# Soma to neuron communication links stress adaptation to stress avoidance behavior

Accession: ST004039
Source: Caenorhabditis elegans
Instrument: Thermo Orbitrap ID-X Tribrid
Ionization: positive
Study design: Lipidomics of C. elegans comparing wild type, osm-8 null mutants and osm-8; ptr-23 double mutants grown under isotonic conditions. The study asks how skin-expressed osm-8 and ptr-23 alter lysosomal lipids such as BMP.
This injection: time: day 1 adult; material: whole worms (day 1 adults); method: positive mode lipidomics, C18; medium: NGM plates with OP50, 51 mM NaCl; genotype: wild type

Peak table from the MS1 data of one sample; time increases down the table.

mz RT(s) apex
379.2700 57 4.1e5
299.1851 57 4.0e5
515.3952 57 3.9e5
274.2375 57 3.0e5
730.4422 57 3.0e5
868.5526 57 2.9e5
339.2528 57 2.9e5
311.2215 57 2.8e5
313.2006 57 2.7e5
359.2064 57 2.7e5
460.2900 57 2.5e5
400.3052 57 2.2e5
342.2273 57 2.1e5
255.1226 57 1.9e5
329.1955 57 1.9e5
255.1953 59 1.0e6
269.2109 59 6.3e5
262.2011 59 5.8e5
368.3521 59 5.1e5
467.2501 59 4.6e5
325.2371 59 4.4e5
297.2059 59 3.9e5
267.1589 59 3.6e5
279.1954 59 3.4e5
265.1797 59 2.9e5
440.2114 59 2.9e5
415.1869 59 2.3e5
432.2946 59 2.2e5
284.2219 59 2.0e5
335.2213 59 1.9e5
601.3962 60 1.5e6
574.2853 60 9.6e5
352.2329 60 5.4e5
251.2003 60 5.3e5
287.1752 60 5.3e5
621.3716 60 5.2e5
306.2063 60 4.6e5
281.2109 60 4.4e5
257.2109 60 3.6e5
295.1903 60 3.3e5
